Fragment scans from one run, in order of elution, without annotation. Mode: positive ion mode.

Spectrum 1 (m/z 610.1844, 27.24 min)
610.1818 15
597.4561 4
577.1290 7
489.0641 3
418.9840 7
416.0372 4
415.0386 7
402.9689 4
374.0883 3
373.0839 9
371.1040 9
358.0652 3
357.0674 20
356.0714 30
355.2588 6
355.0691 100
300.0703 6
299.0635 18
285.0162 11
283.0311 5
281.0487 7

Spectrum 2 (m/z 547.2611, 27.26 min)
545.3715 49
533.2913 5
531.3328 7
530.2457 28
529.2470 86
528.3234 11
471.2000 7
415.2549 6
358.1441 8
357.1414 7
356.1318 23
341.1065 8
336.2369 5
335.1133 8
334.1110 35
331.1584 8
330.1437 11
319.1098 6
318.1115 42
317.0960 21
316.0968 100
314.0983 6
303.1025 5
292.1043 6
288.0905 7
271.1319 5
120.0389 6
105.0719 5

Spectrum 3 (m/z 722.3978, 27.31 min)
720.4686 3
706.3631 3
550.2776 7
549.2712 25
548.2631 23
547.2571 62
530.2463 4
529.2476 10
486.2274 3
377.1590 21
376.1562 100
375.1413 9
374.1370 36
359.1445 18
358.1439 88
357.1375 5
356.1267 18
343.1190 4
341.1030 7
332.1404 4
331.1502 4
330.1475 16
318.1113 11
317.1030 9
316.0984 31
315.1088 5
314.1136 4

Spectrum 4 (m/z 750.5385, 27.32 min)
750.5321 100
748.5251 2
747.5538 5
735.5306 2
734.5189 8
733.5143 15
732.3633 2
658.4623 4
657.4630 7
617.4188 2
547.2573 3
405.2513 2
390.1274 4
388.2805 3
387.2498 2
375.1406 2
374.1322 4
365.2274 2
358.1436 3
356.1404 2
335.2595 4
331.1764 2
330.1530 6
291.2233 5
273.2069 2
272.1995 4
121.0589 4
105.0723 2

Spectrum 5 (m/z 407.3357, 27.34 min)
407.3358 68
405.2636 100
365.1290 22
354.2189 23
346.1231 26
340.7877 22
337.1849 20
329.1615 20
323.6504 25
320.1385 28
305.2603 25
301.0359 25
300.0756 28
289.1253 21
288.0956 21
280.1932 34
279.1892 37
277.1706 20
276.1582 36
275.1432 27
174.1317 25
158.0915 22
151.0298 24
111.0631 20
108.0779 26
105.0632 50
103.0820 23
93.0739 23

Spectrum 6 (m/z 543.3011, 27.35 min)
543.2977 100
541.2946 14
540.4404 3
529.2721 2
528.2878 6
527.2675 6
526.2432 2
525.2133 3
483.2080 4
482.2094 2
470.1990 2
403.2369 2
371.1869 2
370.1773 12
341.1764 5
340.1387 3
330.1424 2
316.1291 2
315.1208 2
314.1173 8
300.0884 2
299.0969 2
290.1064 2
272.2179 2
214.1692 3
199.1376 4
185.1199 2
141.1066 2

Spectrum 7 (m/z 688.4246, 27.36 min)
688.4152 59
686.4741 11
686.3498 10
672.3908 16
671.6320 6
671.3873 49
634.3140 8
568.3333 35
567.3268 91
552.0895 6
543.2571 7
505.2920 6
503.2719 27
485.2992 7
464.2676 30
463.4436 7
463.2704 100
359.2072 21
358.1301 6
346.1434 12
343.2133 6
331.1501 6
330.1482 38
329.1921 10
307.1890 6
290.1173 10
133.0983 9
105.0711 98

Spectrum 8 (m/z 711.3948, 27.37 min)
711.3917 100
709.4569 5
708.4854 7
673.4058 2
559.1582 2
540.2388 2
538.2611 5
524.4650 3
523.4731 11
515.2427 2
504.2747 2
485.3312 2
468.2712 2
467.2610 3
453.2390 2
414.1801 2
413.1852 6
400.2004 2
358.1541 2
347.2375 2
330.1473 6
321.2097 2
320.0751 2
300.2263 3
299.2456 3
281.1781 2
129.0511 2
101.0582 2

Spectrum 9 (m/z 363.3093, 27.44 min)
361.2533 100
361.1042 31
358.1391 44
357.1404 18
347.2468 18
338.6985 17
332.2139 19
331.2025 16
330.1431 16
328.0988 17
324.1315 18
318.1306 21
311.2569 15
306.1763 14
305.1634 19
287.1445 21
281.1814 14
280.2597 16
280.1968 21
279.2016 19
275.1271 17
274.1643 20
177.1584 16
134.0911 22
132.0785 15
105.0260 16
98.0945 18
95.0074 17

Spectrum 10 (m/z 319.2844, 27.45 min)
302.2530 61
302.0712 46
301.1957 48
300.0733 73
292.1951 57
290.1949 80
289.1576 44
281.6931 68
277.0394 52
273.1431 56
272.2046 43
271.1396 90
263.1527 55
261.0995 57
251.1133 50
248.1080 64
167.9943 44
151.0889 49
144.0847 55
143.0630 48
133.0348 50
118.1274 46
109.0579 57
107.0602 44
106.0661 50
105.0629 100
103.0809 49
95.0796 80

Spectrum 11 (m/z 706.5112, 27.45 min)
704.4719 17
703.5625 12
691.4905 11
690.4896 49
689.4841 100
671.4069 29
614.4330 28
613.4279 67
573.3965 11
565.5085 15
487.3038 12
485.3282 21
431.2238 17
379.2954 16
359.2521 19
357.2232 15
347.2399 13
347.1488 16
346.1414 49
335.2538 21
331.1601 14
330.1439 24
317.2536 18
303.1786 15
299.2222 33
292.2376 14
291.2250 45
111.0419 22

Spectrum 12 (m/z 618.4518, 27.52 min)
618.4506 14
602.4263 5
601.4166 6
543.3813 5
525.3710 7
329.1751 3
322.2664 4
313.2133 5
311.2558 5
291.2325 4
274.2052 4
273.2066 14
272.2010 100

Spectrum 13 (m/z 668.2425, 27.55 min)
668.2377 5
503.2634 5
502.2554 23
501.2520 55
488.2422 6
487.2357 20
471.2012 3
332.1609 9
331.1517 28
330.1481 100
315.1260 5
291.1213 5
290.1161 19
288.1035 5

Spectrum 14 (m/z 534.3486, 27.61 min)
534.3463 69
532.3755 5
531.3782 4
520.3300 4
519.3254 10
518.3369 5
480.2914 7
479.2877 27
478.2849 100
464.2606 9
463.2571 21
462.2460 10
449.2417 7
448.2368 10
364.2446 4
363.2422 15
361.2239 9
360.1617 7
348.2458 4
347.2454 21
331.1979 4
305.1689 5
290.1490 4
265.1320 14
174.1318 11
158.0975 3
132.0844 8
118.0669 5

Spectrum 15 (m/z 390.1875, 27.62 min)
390.1892 25
312.1467 6
288.1209 6
287.1284 22
286.1261 79
106.0723 10
105.0683 100
103.0524 8

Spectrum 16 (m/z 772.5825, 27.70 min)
772.5789 100
765.8250 17
756.5344 5
755.5643 16
672.1561 2
522.2719 2
515.2349 3
513.2403 3
507.3998 2
503.1656 3
484.3581 2
433.1636 3
425.3295 4
423.3013 8
417.1506 2
349.2393 3
347.2458 5
331.3509 2
330.1579 5
329.1725 2
307.2245 4
303.1834 3
301.2072 3
291.2108 4
250.0947 2
157.1260 4
116.0674 2
101.0577 4

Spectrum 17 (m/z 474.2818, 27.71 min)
474.2811 100
472.3416 3
460.2696 2
459.2682 2
455.3353 3
441.3867 1
360.2354 1
359.2423 3
339.2504 1
329.1993 5
315.1813 2
311.1819 4
305.2518 1
301.2621 3
301.1687 1
300.2609 20
299.2590 6
292.2185 1
291.2388 5
132.0787 2
121.0652 2
118.0636 1
117.0634 1
107.0570 1
105.0714 15
103.0529 1
98.9817 2
91.0496 1

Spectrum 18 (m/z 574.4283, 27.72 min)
572.4910 23
572.3929 20
558.4164 31
557.4032 81
555.4174 18
554.4183 29
529.3693 34
499.3543 17
482.3570 41
469.1232 19
439.1412 21
423.3051 22
404.2333 20
403.2108 34
401.2860 19
355.2119 100
337.2014 32
336.2520 18
335.2592 64
331.2687 23
293.1776 17
291.2301 62
273.2253 17
271.2197 18
269.1709 22
130.0627 28
121.0804 16
119.0752 19

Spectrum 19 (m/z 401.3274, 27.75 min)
399.3172 27
385.1944 3
384.1246 4
373.1409 3
371.2340 3
367.3205 4
367.1896 4
366.3046 18
365.3052 75
347.2990 9
296.2313 26
295.2278 100
290.1175 3
278.2150 21
277.2166 77
259.2177 3
165.1279 3
149.1264 3
139.1010 4
129.0094 4
121.1003 5
119.0888 8
113.0872 9
111.1164 4
111.0586 4
105.0680 10
95.0793 9
93.0671 6

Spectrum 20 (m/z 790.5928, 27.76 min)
790.5895 100
774.5627 5
773.5582 7
656.2995 2
630.4357 2
605.5472 18
593.3760 3
592.3745 16
591.3588 35
547.3542 2
504.3050 2
495.2381 2
485.2710 2
441.1292 3
429.2487 2
424.3086 6
423.3155 7
415.1375 2
411.9444 2
397.2636 3
383.0746 2
330.1382 2
329.1958 2
309.2139 2
308.6955 2
288.1678 2
272.1992 3
133.0833 5

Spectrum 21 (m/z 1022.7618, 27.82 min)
1022.7517 100
1012.7310 3
935.5103 2
888.5530 3
795.1923 2
782.4378 3
697.5102 3
615.5266 2
585.1824 3
544.3681 3
520.1718 3
503.2641 5
493.9502 2
493.2913 3
453.2983 3
447.8069 2
438.2496 3
424.3275 3
423.3127 6
407.3049 3
397.2233 3
359.0518 2
347.2589 7
346.1388 2
330.1541 6
269.0515 3
117.0991 5
116.0785 4

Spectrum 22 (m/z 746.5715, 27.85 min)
746.5624 100
744.5779 2
744.4377 2
733.5038 2
730.5347 3
729.5364 5
657.4524 2
549.3339 3
548.3417 14
547.3314 49
517.3474 2
516.3345 7
503.3026 3
459.2709 2
399.2823 3
397.2556 3
385.1449 3
374.3118 2
347.2468 2
343.2101 2
331.1625 2
330.1537 2
309.1931 2
272.1982 2
133.0846 2

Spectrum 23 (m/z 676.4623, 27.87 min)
676.4570 86
674.5342 6
674.3835 4
673.5292 5
662.3548 3
660.3724 4
619.4331 6
538.4910 4
537.4900 9
505.2755 10
504.2699 40
503.2692 100
488.2601 6
473.2252 6
367.2874 3
347.2343 3
335.2424 4
332.1558 6
331.1497 18
330.1487 75
315.1368 3
291.1279 15
290.1205 27
121.0665 5

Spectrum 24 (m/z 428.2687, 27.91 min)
426.4136 51
426.2565 10
411.3036 8
410.3542 33
395.3000 9
382.3604 7
366.1922 9
363.2592 7
363.0980 9
356.2955 10
355.2949 14
335.2646 7
330.1433 8
322.2626 8
311.2907 13
291.2304 26
286.1545 7
285.1592 16
280.2581 14
273.1834 8
271.2331 7
131.0750 7
130.1579 13
130.0661 100
121.0658 17
116.0520 28
101.0630 7
91.0500 14

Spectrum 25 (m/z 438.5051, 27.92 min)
438.5000 100
436.3882 4
424.2586 1
422.3557 2
422.1799 1
421.3465 5
419.3129 1
405.2410 1
363.3107 1
359.2349 2
341.0400 1
327.2285 1
324.0846 2
323.1472 1
314.1137 1
313.2610 1
310.2523 2
284.2690 1
276.0096 1
273.1994 2
271.3344 1
270.3195 1
269.1975 1
268.1458 2
133.0867 2
109.0627 1
105.0652 1
91.0499 1

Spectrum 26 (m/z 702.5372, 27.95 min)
702.5355 100
700.4595 4
689.4815 5
686.5128 7
685.5103 8
661.3566 2
660.3579 5
505.3107 3
504.3097 21
503.3069 74
459.2841 4
362.2855 2
346.1420 3
331.1510 2
330.1520 6

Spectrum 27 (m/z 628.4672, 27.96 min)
628.4685 99
626.4199 15
625.4156 13
611.4581 32
609.4278 6
515.2691 14
465.3315 11
459.2085 8
454.2536 7
446.8291 7
431.2305 7
430.3654 13
430.2320 30
429.3730 26
429.2336 100
411.3667 31
411.2268 7
384.2252 11
359.2644 7
355.1915 8
330.1368 14
329.2900 6
314.0995 7
297.1735 7
295.1699 9
293.1539 7
269.2162 6
103.0437 17

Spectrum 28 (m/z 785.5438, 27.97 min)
771.6223 32
755.4332 27
708.3141 29
621.3859 37
612.3239 28
586.4517 36
515.2212 100
511.2263 28
498.2230 31
466.3276 39
458.7881 28
442.1568 28
423.1863 41
421.2346 28
404.1762 30
401.3346 27
372.3000 29
371.7876 28
369.2475 42
330.3169 43
330.1402 33
329.3055 70
311.2893 28
310.2148 31
306.2397 36
258.1753 29
133.0867 53
101.0577 32

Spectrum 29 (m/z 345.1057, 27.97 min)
345.1081 10
343.2289 3
332.1216 3
331.2461 3
331.1181 4
330.1594 3
329.2120 5
327.2131 4
317.1952 3
302.1545 3
291.1729 5
280.9897 3
274.0919 5
260.1653 3
258.1161 3
169.0886 3
117.0509 7
115.0681 3
105.0682 100
103.0533 14
98.0926 3
95.0762 3

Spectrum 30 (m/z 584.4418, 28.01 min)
582.3720 5
582.1823 4
581.3226 4
569.2683 5
567.4424 17
531.4118 3
416.2359 3
411.2638 5
403.2309 4
401.2370 4
396.2461 4
395.2377 4
387.2396 6
386.2083 13
385.2062 100
371.2085 4
369.2030 3
367.2024 10
341.1890 3
339.2102 4
311.2820 4
297.1497 6
289.1308 3
287.2497 3
279.1434 5
277.1201 5
105.0609 4
103.0375 19

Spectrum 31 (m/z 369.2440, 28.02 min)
369.2463 100
367.4387 3
367.1115 3
359.2387 3
352.3145 3
339.0797 3
338.1758 2
329.1581 4
327.1045 2
324.3345 3
323.2312 2
316.0969 4
303.0600 2
295.0840 2
294.1004 3
289.2444 2
288.1572 2
285.2404 3
282.1515 2
280.1226 3
268.2543 2
144.0434 3
130.0623 2
126.0409 2
123.0769 2
113.0588 3
110.0507 2
107.0936 2

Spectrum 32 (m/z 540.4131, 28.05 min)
538.5920 17
537.5758 10
523.4313 3
374.1245 3
342.1849 11
341.1821 100
323.1720 5
313.1965 4
295.1725 14
292.0452 4
103.0368 27

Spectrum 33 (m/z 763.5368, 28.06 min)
763.5308 100
761.8542 35
761.4549 21
760.8703 28
760.5796 18
760.3909 16
756.0359 16
749.5225 18
613.4242 18
574.3791 30
515.2557 32
423.3018 46
423.1853 19
388.3008 15
387.2861 31
372.7865 23
330.1505 57
329.3105 21
327.7686 21
327.2073 16
317.2459 17
309.1950 18
305.7557 15
295.6861 22
292.1466 16
291.2320 26
133.0878 21
117.0871 16

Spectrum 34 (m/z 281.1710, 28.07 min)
281.1710 100
279.1987 7
265.2172 5
265.1420 7
263.1338 10
249.1552 7
150.0207 5
121.8736 3
121.0353 9
119.0003 5
118.0296 3
117.0150 81
116.9474 3
106.0602 10
95.0810 11

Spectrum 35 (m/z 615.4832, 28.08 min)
615.4795 25
613.1876 20
602.4307 10
601.4316 59
598.4584 13
597.4589 27
567.1471 8
525.3752 45
421.9887 8
420.9887 9
416.2575 24
415.2511 100
399.2378 31
371.2240 12
359.0675 22
358.0658 35
357.0677 61
356.0712 41
355.0700 24
335.2634 9
317.2538 10
313.1999 9
301.0563 14
300.0618 11
291.2342 52
286.0100 10
133.0846 11
105.0685 10

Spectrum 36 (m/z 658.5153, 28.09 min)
658.5102 78
642.4918 4
641.4824 9
461.2804 4
460.2820 25
459.2791 100
415.2492 5
371.2256 4
283.1702 3

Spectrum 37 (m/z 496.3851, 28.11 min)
494.4650 17
494.2650 30
493.2477 4
358.1982 3
298.1566 7
297.1567 100
279.1451 14
103.0368 33

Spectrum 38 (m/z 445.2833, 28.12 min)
445.2852 100
443.3336 66
429.2607 6
414.2216 3
413.2360 3
403.1273 5
398.2835 3
388.2463 4
387.2492 5
386.2500 3
385.2514 5
373.2217 11
372.2209 6
371.2045 4
358.1883 5
357.2248 3
356.2016 2
355.2080 5
353.1913 4
345.1908 3
341.1844 4
318.1581 3
293.2282 2
286.0885 3
273.1625 4
272.1620 8
106.0770 4
105.0750 3

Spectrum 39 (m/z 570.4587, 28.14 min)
570.4604 20
557.4019 23
555.4325 3
554.4263 6
553.4286 12
484.1843 4
481.3478 21
373.2379 4
372.2349 12
371.2267 100
355.2094 39
337.2048 6
335.2604 18
333.2427 4
331.2613 7
327.2026 9
317.2477 5
314.1780 3
297.1630 4
291.2308 27
289.2450 3
287.2280 6
269.1689 6
133.0854 4
121.0630 5
91.0493 4

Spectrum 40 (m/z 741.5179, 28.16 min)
741.5068 100
739.4472 29
739.2759 21
733.0168 21
698.3551 19
583.4075 23
552.5038 58
551.5019 90
494.2674 18
493.2516 28
491.2938 20
483.2741 18
417.3579 18
393.1410 23
388.2852 26
387.2878 27
377.2344 18
376.1548 32
374.1269 18
358.1376 38
349.7813 19
346.1503 20
340.0896 33
329.3026 49
328.2538 18
327.7559 55
285.2823 29
133.0845 37

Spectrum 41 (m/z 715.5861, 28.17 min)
715.5791 100
713.3716 5
712.3537 4
704.3427 3
700.5195 4
699.5042 3
682.2940 2
547.2554 11
546.2443 2
545.2391 8
543.2795 2
529.2440 4
524.4754 2
523.4789 2
515.2391 3
468.3272 2
443.3333 2
374.1508 5
371.2518 2
357.1343 3
356.1272 13
345.2340 2
333.1496 2
330.1490 6
316.0967 4
313.1096 3
155.1542 4
130.1639 2

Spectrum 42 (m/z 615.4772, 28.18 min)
615.4809 24
613.1866 16
601.4263 18
598.4651 4
597.4503 10
584.3335 5
525.3818 7
493.0565 4
492.0419 4
417.2551 5
417.0295 4
416.2617 19
415.2541 100
399.2359 11
371.2242 6
359.0653 10
358.0683 25
357.0701 39
356.0715 23
355.0695 12
301.0613 6
300.0589 4
299.0604 4
291.2322 8
287.0111 4
285.0165 5
133.0857 3
105.0644 4

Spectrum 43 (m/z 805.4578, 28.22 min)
792.5366 5
791.5572 12
678.3547 5
658.4670 4
657.4583 19
604.3826 4
506.2769 9
505.2829 30
504.2715 86
503.6146 4
503.2657 100
489.2559 8
488.2541 8
474.2234 4
423.3110 5
377.2193 4
341.3306 4
333.1660 5
332.2980 5
332.1550 11
331.1487 53
330.1515 72
315.1273 6
295.1937 4
292.1288 8
291.1232 24
290.2226 4
290.1181 67

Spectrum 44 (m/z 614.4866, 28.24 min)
614.4854 38
612.1830 14
597.4521 6
579.1205 3
491.0568 4
420.9953 4
417.2587 3
417.0324 5
416.2619 18
415.2545 100
375.0809 3
373.0848 3
371.2311 6
359.0667 5
358.0657 14
357.0675 49
356.0721 23
355.0705 25
309.1906 3
301.0598 8
300.0654 4
299.0665 5
287.0076 4
286.0104 3
285.0147 4
283.1743 3
281.0529 3
133.0849 5

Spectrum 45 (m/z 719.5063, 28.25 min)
717.5510 12
716.5783 15
704.3463 6
703.4903 10
569.3906 6
549.2725 11
548.2642 24
547.2569 100
530.2440 4
529.2529 15
377.1582 7
376.1535 90
375.1434 10
374.1373 22
359.1479 11
358.1437 93
357.1301 10
356.1301 24
343.1285 4
334.1048 6
331.1518 5
330.1519 15
329.3039 5
318.1093 6
317.1043 12
316.0973 54
285.2715 6
133.0816 5

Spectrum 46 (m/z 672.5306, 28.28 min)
670.4971 13
660.3531 11
656.4964 12
655.4949 59
521.4002 9
504.2843 12
503.2701 100
502.5884 9
502.2610 10
488.2290 16
464.3703 14
463.3618 24
424.3268 16
423.3317 18
407.2797 14
405.3166 11
401.8083 9
337.1155 9
332.1752 9
331.2751 10
331.1423 16
330.1515 98
317.2599 9
315.1337 9
301.2145 12
290.1244 38
273.2518 13
266.1748 11

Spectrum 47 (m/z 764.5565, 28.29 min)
764.5492 100
762.5727 3
762.3860 2
761.8539 4
761.2491 3
749.5013 2
748.5377 2
747.5198 11
732.4285 2
729.4271 2
614.4410 7
613.4327 14
592.3965 3
575.3712 3
515.2306 4
485.3192 2
389.2859 3
388.2829 3
387.2736 10
381.1958 3
365.2131 4
332.1608 3
331.1540 4
330.1494 6
323.1891 3
303.2183 2
291.2258 6
105.0678 3

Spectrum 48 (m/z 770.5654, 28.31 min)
770.5557 100
769.0545 2
768.4808 13
767.5273 4
756.4014 3
756.1946 2
755.5474 3
738.3079 3
665.4651 2
605.2707 2
596.3392 3
550.3158 2
547.2628 2
512.8162 2
471.3615 2
426.2261 3
424.2856 2
423.2825 2
409.2548 2
389.0713 2
385.2530 2
378.1741 2
357.1367 2
330.1694 2
316.1324 2
307.2221 2
255.0804 2
115.0751 3

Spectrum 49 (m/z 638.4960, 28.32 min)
621.4553 4
586.4471 4
585.4443 5
474.2751 3
374.2792 9
373.2724 24
357.2672 3
356.2685 28
355.2616 100
337.2425 3
303.1928 4

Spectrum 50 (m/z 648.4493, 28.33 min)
648.4540 100
646.4875 2
646.2773 5
645.4721 6
605.3462 2
530.2856 2
516.2238 2
515.2315 11
505.3134 4
476.2963 3
475.2042 3
474.1780 3
424.1812 2
423.1858 4
387.2712 2
379.1579 2
378.1479 10
371.2462 4
342.1445 3
331.1546 3
330.1440 3
328.1830 2
303.1866 3
302.1168 3
290.1127 3
119.9926 8
113.0568 2
88.0152 3

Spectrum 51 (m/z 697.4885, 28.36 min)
695.4059 50
694.4675 34
689.4969 42
663.2829 41
591.3865 30
522.3548 29
503.2639 28
487.2437 42
435.3625 25
387.2733 28
371.7809 40
361.0818 100
353.2147 27
352.2536 29
350.2812 47
330.1579 42
329.3048 43
328.2656 30
327.7569 41
327.2143 25
309.2646 27
309.1989 25
307.7096 31
295.6848 39
285.2856 63
282.1841 34
265.1634 39
133.0818 92

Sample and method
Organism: Bacteria (unidentified marine isolate)
Mass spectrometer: micrOTOF-Q II
Study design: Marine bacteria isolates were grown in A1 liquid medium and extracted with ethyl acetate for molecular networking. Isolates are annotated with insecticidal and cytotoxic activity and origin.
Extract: ethyl acetate
Medium: A1 liquid medium
Insecticidal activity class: C
Method: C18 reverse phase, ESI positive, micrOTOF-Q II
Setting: cnidarian-associated
Material: bacterial culture extract
Study: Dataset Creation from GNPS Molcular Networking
